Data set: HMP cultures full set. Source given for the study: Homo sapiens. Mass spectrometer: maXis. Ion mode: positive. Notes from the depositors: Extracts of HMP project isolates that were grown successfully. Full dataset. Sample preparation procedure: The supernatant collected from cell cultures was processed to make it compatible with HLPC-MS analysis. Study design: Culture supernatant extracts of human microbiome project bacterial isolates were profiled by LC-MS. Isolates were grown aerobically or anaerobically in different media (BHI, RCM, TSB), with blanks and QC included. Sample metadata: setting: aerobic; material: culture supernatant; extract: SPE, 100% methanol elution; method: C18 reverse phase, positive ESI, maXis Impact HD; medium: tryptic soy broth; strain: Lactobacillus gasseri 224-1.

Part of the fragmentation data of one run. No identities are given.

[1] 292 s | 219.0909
x=219.0919 y=999
x=216.0045 y=49
x=212.9982 y=123
x=196.8712 y=87
x=189.0611 y=68
x=176.9774 y=94
x=175.0420 y=58
x=161.0722 y=78
x=145.9932 y=58
x=131.0320 y=91
x=130.8377 y=81
x=130.0171 y=61
x=94.9752 y=113

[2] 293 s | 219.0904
x=219.0926 y=999
x=212.9056 y=71
x=210.9318 y=61
x=202.0282 y=45
x=200.0441 y=68
x=194.9383 y=84
x=190.9164 y=93
x=164.9176 y=129
x=163.0483 y=110
x=115.0063 y=100
x=104.9879 y=90

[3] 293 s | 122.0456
x=122.0465 y=345
x=106.0579 y=18
x=106.0271 y=112
x=105.0242 y=999
x=103.0106 y=15
x=79.0167 y=67
x=77.0074 y=17

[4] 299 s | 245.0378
x=245.0379 y=999
x=233.0797 y=63
x=230.0293 y=63
x=221.0650 y=78
x=219.0889 y=69
x=217.0490 y=78
x=204.8320 y=55
x=204.0616 y=95
x=185.9325 y=66
x=184.9633 y=86
x=182.9093 y=72
x=174.9300 y=55
x=159.9963 y=63
x=154.0168 y=60
x=153.0129 y=69
x=143.9425 y=89
x=136.9391 y=101
x=133.0180 y=35
x=131.9088 y=58
x=124.0338 y=75
x=120.0307 y=161
x=104.0100 y=49

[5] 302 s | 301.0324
x=301.0327 y=999
x=298.8754 y=73
x=296.9518 y=137
x=277.9099 y=160
x=245.1079 y=156
x=244.9834 y=64
x=240.8252 y=82
x=232.0759 y=92
x=218.9395 y=73
x=195.9659 y=105
x=192.0762 y=64
x=125.9787 y=147

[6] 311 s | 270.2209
x=270.2188 y=999
x=254.9757 y=123
x=246.9593 y=88
x=211.0699 y=79
x=202.9623 y=76
x=136.9310 y=88
x=118.9790 y=50
x=118.8713 y=66
x=99.0743 y=88
x=85.0654 y=161

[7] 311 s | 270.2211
x=270.2224 y=999
x=255.1524 y=26
x=252.9974 y=57
x=245.9426 y=50
x=234.8862 y=67
x=225.9373 y=54
x=223.0261 y=59
x=202.9843 y=61
x=191.0466 y=35
x=152.9497 y=33
x=121.0461 y=39
x=85.0652 y=83
x=84.0062 y=76

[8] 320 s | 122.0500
x=122.0507 y=218
x=106.0314 y=155
x=105.0283 y=999
x=103.0116 y=18
x=102.9971 y=20
x=87.9853 y=10
x=79.0193 y=23

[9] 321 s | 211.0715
x=211.0709 y=999
x=192.0062 y=47
x=184.0530 y=58
x=177.9726 y=38
x=172.9686 y=33
x=166.0634 y=51
x=155.0972 y=40
x=143.0321 y=31
x=138.0752 y=71
x=120.0329 y=46
x=114.0412 y=47
x=104.9454 y=37
x=98.0197 y=122
x=95.0125 y=38
x=86.0633 y=135

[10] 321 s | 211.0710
x=211.0708 y=999
x=204.9574 y=36
x=203.9469 y=19
x=197.0606 y=20
x=192.0399 y=35
x=183.1003 y=45
x=183.0858 y=33
x=165.0805 y=70
x=154.0162 y=21
x=150.9833 y=21
x=138.0747 y=47
x=115.9436 y=28
x=98.0201 y=31
x=86.0599 y=120
x=85.0661 y=32

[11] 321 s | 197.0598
x=197.0601 y=999
x=182.0386 y=112
x=174.9333 y=37
x=169.9482 y=66
x=169.0751 y=44
x=167.9202 y=69
x=166.0648 y=69
x=156.9174 y=75
x=155.0246 y=56
x=154.0159 y=75
x=139.0914 y=41
x=123.0446 y=128
x=107.0322 y=119
x=100.0318 y=78
x=98.0218 y=125
x=97.0654 y=91
x=75.9109 y=66
x=74.8994 y=84

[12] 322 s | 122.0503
x=122.0493 y=172
x=106.0307 y=107
x=105.0286 y=999
x=103.0164 y=66
x=95.0244 y=23
x=79.0215 y=44
